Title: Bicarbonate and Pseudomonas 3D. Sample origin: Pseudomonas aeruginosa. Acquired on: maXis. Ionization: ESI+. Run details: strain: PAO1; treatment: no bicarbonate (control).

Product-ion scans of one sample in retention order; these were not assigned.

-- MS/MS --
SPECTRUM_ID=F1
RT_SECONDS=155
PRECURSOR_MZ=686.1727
mass  rel_int
112.0442  736
127.0505  766
138.0537  825
396.3540  1296
405.3120  781
435.1303  942
437.1187  692
447.0572  795
462.0736  2062
462.1266  736
470.4500  707
472.5520  766
475.1135  1252
476.0936  10000
476.1672  692
477.0941  4639
478.1005  1016
478.1368  766
480.0990  795
508.7291  751
513.2404  987
553.6428  1105

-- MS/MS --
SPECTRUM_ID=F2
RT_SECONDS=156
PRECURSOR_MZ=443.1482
mass  rel_int
84.0433  899
142.1048  789
147.0810  885
155.0820  775
199.1141  747
216.2697  858
217.0978  775
233.0699  10000
234.0759  1826
242.0935  775
283.1459  885
288.9450  775
297.8860  982
323.2315  733
324.8846  664
328.1784  733
332.1478  664
337.1695  747
387.7974  692
400.1820  802
407.1990  706
414.2487  802

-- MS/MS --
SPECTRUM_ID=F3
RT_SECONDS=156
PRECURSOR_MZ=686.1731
mass  rel_int
138.0583  696
157.0935  870
359.0253  712
418.9468  696
424.0807  696
425.2317  902
448.5335  839
456.8098  775
461.0667  2832
464.8147  918
476.0956  10000
476.1668  949
477.1009  3196
478.0917  1282
480.0612  839
486.9232  759
538.1453  743
553.0489  886
559.9606  807
576.5016  759
663.1251  759
665.1074  712

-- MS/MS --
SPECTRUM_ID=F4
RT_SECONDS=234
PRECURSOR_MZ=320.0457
mass  rel_int
110.0667  1047
144.0806  1219
168.0664  1143
173.1551  1257
179.0611  1124
192.0672  1428
192.9552  1295
193.0737  3333
195.0536  1124
195.0955  1200
203.1084  1181
204.0727  1086
209.0722  3220
219.9155  1086
237.0906  1200
252.9949  1315
261.0475  1428
274.0415  10000
275.0396  1848
300.8884  1143
303.0438  1124
306.0262  1181

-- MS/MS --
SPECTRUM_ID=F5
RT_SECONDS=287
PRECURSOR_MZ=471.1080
mass  rel_int
99.0538  1501
114.0879  1350
125.0596  950
197.0241  1064
199.0998  1198
221.1107  817
235.1325  856
240.1332  703
247.0477  10000
248.0539  2625
248.0802  912
264.8539  931
273.1048  798
299.9269  817
301.0329  1027
312.8554  1122
320.0369  970
331.1301  894
335.0408  1293
393.0686  950
433.1747  1141
459.1829  875

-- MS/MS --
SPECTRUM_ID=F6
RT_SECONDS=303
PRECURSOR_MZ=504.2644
mass  rel_int
210.0821  1053
223.1282  946
228.2525  1226
243.0653  925
261.1887  1053
279.1826  1118
281.1656  1140
282.1731  946
283.2192  1377
338.2577  1032
373.1072  1161
391.1982  1075
395.1672  1420
402.2160  1097
451.3707  1075
458.2890  946
468.2188  1183
486.2539  2754
486.3087  1720
487.2450  1849
489.2369  968
504.2650  10000

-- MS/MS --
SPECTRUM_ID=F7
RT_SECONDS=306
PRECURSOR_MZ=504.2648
mass  rel_int
135.0804  1604
144.9888  1158
178.0890  1047
179.0665  1069
209.1212  1448
234.0156  1313
265.1650  980
266.1434  1136
279.2029  980
286.8607  1002
316.3393  1270
348.1526  1158
355.2914  1002
358.0693  1069
393.2023  1091
431.9186  1158
443.2575  1091
468.2451  1225
470.8812  1002
486.2672  1960
488.3015  1025
504.2666  10000

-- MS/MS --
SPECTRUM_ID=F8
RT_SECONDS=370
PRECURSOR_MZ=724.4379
mass  rel_int
110.9735  370
119.0841  348
124.9929  359
261.1275  298
305.2169  304
309.1851  392
313.1754  276
313.2000  536
362.1803  287
407.3066  381
435.1295  315
437.1938  10000
437.2561  1099
438.2002  2172
438.3752  320
439.1985  486
440.6867  293
453.1801  569
454.6747  326
455.0308  287
457.2086  293
608.0726  376

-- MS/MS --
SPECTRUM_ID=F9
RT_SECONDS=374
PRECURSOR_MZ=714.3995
mass  rel_int
119.0842  840
136.0708  953
262.8908  807
297.1519  856
300.1971  10000
300.2352  1340
301.1963  3135
304.2825  937
330.6818  1228
378.9661  905
387.1787  856
393.0126  921
437.1924  6431
438.1947  969
438.2326  1002
439.1985  1179
444.8696  807
458.0549  1002
483.3238  889
518.2458  1115
577.5101  1713
597.7161  872

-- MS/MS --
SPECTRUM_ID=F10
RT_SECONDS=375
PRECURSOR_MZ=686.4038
mass  rel_int
124.9930  382
129.0952  409
176.9210  436
184.0750  416
240.8516  423
256.8955  436
270.1844  2822
271.1903  1050
272.2021  10000
272.2487  1125
273.2055  3401
274.2084  750
276.1620  661
305.1721  396
351.1481  436
404.7397  402
437.1964  2324
439.2279  586
443.2405  396
525.8124  388
574.3985  450
683.3137  457

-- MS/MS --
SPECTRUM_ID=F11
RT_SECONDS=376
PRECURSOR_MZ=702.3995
mass  rel_int
164.9370  645
185.0766  498
214.9529  441
221.0751  408
237.1483  571
262.9035  482
288.1968  10000
289.1997  2375
290.2005  726
299.0495  416
304.0961  514
320.2288  424
327.9833  539
340.1940  506
413.2653  482
415.4908  531
422.1458  490
437.1917  2050
475.0344  416
533.0012  473
552.0945  416
605.5479  433

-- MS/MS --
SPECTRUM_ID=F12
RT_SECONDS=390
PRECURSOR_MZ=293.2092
mass  rel_int
97.1011  374
115.0518  544
115.9662  431
121.0292  403
130.0773  431
134.0956  424
135.0872  374
135.1172  403
147.0279  367
147.1147  424
156.0811  424
159.0671  699
167.0735  410
168.0802  1406
172.0771  382
183.0670  389
184.0764  10000
185.0837  2842
213.1154  565
234.9712  459
264.9221  374
265.1260  431

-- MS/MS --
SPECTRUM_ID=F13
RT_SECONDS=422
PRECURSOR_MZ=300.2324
mass  rel_int
58.9891  447
116.9701  371
117.0604  365
130.0636  394
132.0479  371
159.0688  6299
160.0727  1147
167.0782  400
168.0838  524
170.0616  394
172.0754  2407
172.9746  424
174.0822  635
184.0760  2190
185.0836  1642
186.0938  624
191.1123  377
198.0858  565
224.2371  412
249.1240  424
298.2160  983
300.2331  10000

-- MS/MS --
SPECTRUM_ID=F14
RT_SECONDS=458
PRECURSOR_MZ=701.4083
mass  rel_int
169.0444  1027
184.0740  2080
195.0621  601
211.1259  827
239.1652  809
253.1371  601
304.0203  557
315.1053  3750
316.1088  801
333.1106  731
363.2482  557
375.2539  818
387.2180  557
409.2896  3308
409.3595  696
461.4093  618
503.2460  1227
504.2547  1122
531.2773  583
555.3477  1193
698.3568  574
701.4086  10000

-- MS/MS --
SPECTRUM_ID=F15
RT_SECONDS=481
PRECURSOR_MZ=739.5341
mass  rel_int
143.9998  525
211.1388  887
287.3192  496
301.1430  525
335.2509  421
336.1306  473
338.2658  459
366.1263  429
378.3018  459
381.2644  10000
382.2657  3772
383.2760  1176
384.2791  569
392.3138  636
395.2947  407
409.1272  466
419.2852  459
420.2382  421
438.2920  414
455.3290  496
607.1191  407
672.3923  429

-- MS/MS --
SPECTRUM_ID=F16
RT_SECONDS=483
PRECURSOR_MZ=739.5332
mass  rel_int
204.0841  961
215.8577  692
233.1102  821
261.0091  680
311.1916  750
311.8687  703
343.2297  809
358.2385  715
367.2448  809
377.3044  762
379.2064  797
381.2120  739
381.2631  10000
382.2632  2988
383.2643  1383
384.2026  844
392.3099  1078
403.2376  1055
426.2263  750
443.1988  750
545.1537  750
579.3878  856

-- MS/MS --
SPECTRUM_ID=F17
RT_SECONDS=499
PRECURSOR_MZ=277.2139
mass  rel_int
93.0330  1322
115.9617  1301
121.0334  1223
132.0465  1203
137.0602  1440
138.1089  1676
146.0633  1676
147.0659  1854
149.0226  10000
151.0754  1223
158.0688  1203
161.0921  1046
174.0689  1144
175.0645  6587
176.0684  1932
178.0449  1183
186.1300  1105
188.0705  1598
189.1606  1203
191.0626  1342
202.0876  1854
262.1562  1085

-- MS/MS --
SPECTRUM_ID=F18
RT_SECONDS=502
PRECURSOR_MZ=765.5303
mass  rel_int
113.1324  1345
133.0893  1256
177.1167  1637
182.9763  1345
184.0768  3430
222.0874  1390
231.0721  1256
266.1789  1390
271.0394  1458
361.2658  1211
373.2379  1479
383.1764  1345
391.2769  1412
411.2600  1547
439.2937  1345
447.1350  1592
483.3415  1256
494.5671  1256
525.0878  1323
575.5757  1323
684.1940  1726
765.5283  10000

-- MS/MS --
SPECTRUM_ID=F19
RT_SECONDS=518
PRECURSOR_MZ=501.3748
mass  rel_int
95.0861  1345
107.0490  1387
153.1101  1118
193.1675  1594
207.0990  1802
221.1075  1077
233.8113  1573
264.2685  1904
266.1752  1056
273.2097  1428
281.1552  1407
282.2495  1160
289.1674  1118
297.1481  1221
303.2716  1305
305.2479  1139
315.1481  1160
345.7635  1160
369.2007  1180
379.1514  1221
496.1898  1139
501.3741  10000

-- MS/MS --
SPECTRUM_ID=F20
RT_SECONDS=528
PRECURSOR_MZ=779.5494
mass  rel_int
90.0644  1127
166.9011  964
184.0670  1109
295.1682  1292
319.2555  1036
355.3250  1018
385.2650  982
397.2250  1000
401.3837  964
415.0501  1509
421.2242  1472
421.3384  1036
426.9837  945
427.1481  1000
440.2869  1036
453.2566  1091
474.1433  1091
561.5422  1273
577.5330  1218
609.4615  982
642.2944  927
779.5491  10000

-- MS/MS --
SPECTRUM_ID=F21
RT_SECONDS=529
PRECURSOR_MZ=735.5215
mass  rel_int
95.0805  1046
109.1054  1237
138.0723  1046
184.0730  6899
185.0932  1011
186.0843  1167
209.0809  1376
313.2754  1411
331.2825  1219
357.0018  1115
357.1483  1011
367.9079  1219
375.2903  1063
441.1215  1219
457.3264  1011
539.4325  1219
560.5059  1063
591.5323  7056
591.9865  1046
592.5381  4565
593.5328  1638
735.5237  10000

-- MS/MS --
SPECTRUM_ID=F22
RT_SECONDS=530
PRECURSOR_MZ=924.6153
mass  rel_int
123.1245  1394
162.0773  4941
172.1236  1355
184.0805  1255
205.0963  1494
353.3076  1215
354.2991  1475
367.1686  1434
373.0078  1195
379.2878  1135
385.9481  1375
391.2786  1176
567.1378  1176
587.4875  1176
591.5345  10000
592.5427  3347
626.3198  1195
661.0024  1135
905.4955  1415
922.0164  8325
923.0052  2172
924.6184  2112

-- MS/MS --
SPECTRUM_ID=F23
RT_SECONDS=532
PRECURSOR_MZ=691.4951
mass  rel_int
175.0936  607
178.1234  666
268.9590  685
281.1259  568
304.2666  724
335.2155  627
347.2852  627
363.2958  745
375.2916  754
377.3142  724
379.2821  548
380.7098  715
383.2622  617
387.1361  646
387.8052  627
389.1451  646
399.3354  666
401.3200  588
421.3262  558
516.9078  588
617.0173  627
691.4951  10000

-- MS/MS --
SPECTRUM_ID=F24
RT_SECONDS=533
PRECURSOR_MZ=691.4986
mass  rel_int
107.9646  702
134.0913  606
151.0859  596
165.9296  574
172.1176  979
173.1346  681
278.0720  617
313.0746  723
322.2394  681
328.2799  585
335.2639  617
355.2695  543
363.1734  627
371.2906  543
379.0757  564
379.3505  606
381.3275  543
397.2060  564
436.1227  670
451.0765  553
676.8223  734
691.4998  10000

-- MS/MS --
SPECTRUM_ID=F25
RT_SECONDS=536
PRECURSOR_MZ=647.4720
mass  rel_int
164.9270  1110
165.0854  673
199.1476  709
207.0251  614
226.2211  649
232.0250  815
252.2651  638
264.2755  649
264.8607  791
295.0896  649
329.2451  767
333.2775  756
346.1969  873
347.2908  602
349.1434  756
367.2867  709
423.2827  626
433.2911  661
439.2281  614
577.5280  696
603.3916  614
647.4702  10000

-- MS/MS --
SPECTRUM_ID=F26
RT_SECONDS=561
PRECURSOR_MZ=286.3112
mass  rel_int
91.0557  1373
105.0718  1061
124.0853  1217
130.0644  1388
133.0527  2106
142.0622  1170
143.1018  1061
146.0619  3262
147.0673  5552
170.1046  1046
172.0766  1061
174.0572  1857
175.0633  7549
176.0660  1592
184.0811  1030
186.0553  10000
187.0554  2527
188.0728  5039
202.0857  2091
203.8685  1092
214.0855  1669
284.2923  1498

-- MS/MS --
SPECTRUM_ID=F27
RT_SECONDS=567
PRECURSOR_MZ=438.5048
mass  rel_int
81.0710  1279
85.0651  1376
101.0634  1550
105.0698  1299
109.0993  2074
119.0845  1260
134.0705  1202
139.0365  1221
159.0781  1337
163.0741  1609
175.1095  1318
183.0654  1589
189.0109  1202
197.0637  1202
214.2560  1860
229.0826  1531
267.1954  1163
280.3103  1221
290.1427  1260
389.3652  1221
403.2381  1240
438.5037  10000

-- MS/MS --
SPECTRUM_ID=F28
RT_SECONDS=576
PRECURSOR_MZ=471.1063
mass  rel_int
80.0340  809
116.0529  8369
128.1440  954
147.0545  853
172.1166  10000
173.1183  911
174.1060  939
195.9990  838
197.0998  939
209.0781  853
233.2287  1156
254.2851  983
276.2085  983
286.0373  1951
288.1685  824
292.2998  1171
324.3368  1011
364.1280  867
420.0013  867
457.3072  939
468.5425  2847
471.1075  2747

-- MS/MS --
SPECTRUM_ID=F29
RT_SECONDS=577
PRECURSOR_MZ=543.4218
mass  rel_int
147.1196  1530
161.0799  1396
176.1156  1175
182.9818  1353
193.0520  1309
247.1642  1287
252.2747  1198
265.1683  1309
265.2686  1219
266.3104  1708
268.2978  1287
283.2631  1263
324.1220  1575
361.3115  1153
365.3428  1131
367.3897  1241
372.3402  1219
405.3481  1175
408.2306  1131
540.5612  2217
540.5927  1663
543.4216  10000

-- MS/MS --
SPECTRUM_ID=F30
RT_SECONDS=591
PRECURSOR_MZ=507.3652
mass  rel_int
101.0723  4399
120.0450  4333
123.1179  3799
124.0371  3733
124.0526  4734
124.0858  7334
128.0922  4133
130.0932  4600
132.1006  3999
146.0775  4133
242.1337  5068
258.2830  4067
287.2884  4333
323.1636  3933
373.2997  4133
403.4253  4600
415.2526  3733
418.3693  3933
458.3618  4133
459.3342  8867
505.3848  9331
507.3682  10000

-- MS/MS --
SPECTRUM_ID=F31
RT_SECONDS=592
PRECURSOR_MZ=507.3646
mass  rel_int
101.0706  2891
116.0561  3257
124.0880  2751
175.1040  3164
195.0983  2981
202.9696  2751
213.0718  2935
231.2112  2751
233.2528  3440
254.2849  3257
258.2769  3853
283.3197  3762
317.1810  2844
385.3429  2935
405.3718  2844
421.3341  2751
451.2787  2798
459.3196  2798
492.5516  3257
504.3721  4265
505.3755  2844
507.3621  10000

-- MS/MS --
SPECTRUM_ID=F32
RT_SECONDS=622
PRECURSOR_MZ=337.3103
mass  rel_int
88.0738  9600
91.0555  7466
93.0696  8535
107.0451  8799
109.0992  6665
114.0667  6934
121.0970  6934
123.1200  7466
145.0773  7202
151.1147  10000
177.1722  8936
213.0254  6934
224.1271  6934
278.0679  7202
289.1306  7065
295.1714  6802
296.1489  6802
308.2703  7334
319.3121  7065
335.2415  6934
335.2970  6934
335.3394  8535

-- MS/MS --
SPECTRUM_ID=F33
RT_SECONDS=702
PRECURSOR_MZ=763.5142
mass  rel_int
101.0706  10000
102.0686  2014
124.0879  1160
168.1101  1024
174.1478  1024
183.1752  1194
184.0751  2457
184.1046  1109
221.0074  1416
226.0326  1075
247.2139  1212
272.2646  1279
272.9243  990
311.2579  1024
366.2966  1143
456.2063  1041
493.2946  1024
555.3505  1007
571.2773  1109
703.4453  1467
761.4692  1519
761.5524  1536

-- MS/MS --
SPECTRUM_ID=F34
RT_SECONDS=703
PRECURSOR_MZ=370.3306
mass  rel_int
79.0533  5246
109.0966  5545
114.0876  4849
121.1053  5246
158.0835  7523
171.0918  6138
183.0106  6040
184.9843  6433
186.0564  6634
186.1107  5443
188.9088  4849
200.1412  5443
204.0606  10000
213.1117  6732
242.1358  5938
260.1641  5049
263.0899  6040
281.1881  4951
300.1361  5545
315.2676  6634
368.4236  7719
370.3323  7424

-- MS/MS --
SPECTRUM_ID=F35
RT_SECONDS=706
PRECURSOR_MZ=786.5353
mass  rel_int
45.9761  1040
80.9472  919
119.8929  1387
123.0957  2773
123.9754  953
124.0877  10000
125.0813  953
184.0764  1005
184.1106  1022
346.8935  1127
354.9887  1283
407.0074  1005
416.1006  1074
455.1725  988
458.6523  901
489.3133  901
494.7985  936
551.3232  936
607.3954  1057
608.3995  1092
621.2773  919
663.4566  1560

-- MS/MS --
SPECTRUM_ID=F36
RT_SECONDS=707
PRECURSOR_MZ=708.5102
mass  rel_int
100.9182  612
118.0561  479
177.0135  450
184.0865  516
185.0796  531
260.1618  723
470.0099  479
495.2683  4653
496.2684  1334
497.2783  494
551.2532  450
551.3291  4661
552.3281  1843
607.3903  7524
608.3946  4500
609.3940  944
663.4510  10000
663.5560  583
664.4542  4116
665.4612  952
687.4704  546
705.4973  605

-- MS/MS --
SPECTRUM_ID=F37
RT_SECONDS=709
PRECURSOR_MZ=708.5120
mass  rel_int
175.1172  509
184.0714  789
191.1070  518
261.2115  560
276.2051  535
313.2814  535
495.2695  3921
496.2696  798
497.2719  628
551.3285  10000
552.3345  2954
553.3253  603
607.3913  8125
608.3934  5737
608.5169  543
609.3958  1587
610.3967  637
663.4541  6699
664.4600  4150
665.4597  1587
669.4426  552
708.5092  1494

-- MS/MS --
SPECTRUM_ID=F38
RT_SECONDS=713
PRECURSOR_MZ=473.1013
mass  rel_int
116.0526  2274
117.0622  1276
118.0515  1072
128.1457  2125
172.1152  6416
175.1219  1146
249.2206  980
286.0365  1866
288.0324  1202
296.9867  1312
335.2075  1183
335.3276  998
361.3516  1072
427.3807  961
432.0286  1109
471.0261  1035
471.1073  4121
471.3272  2551
471.3606  1035
471.4085  4492
471.4498  1848
473.0999  10000
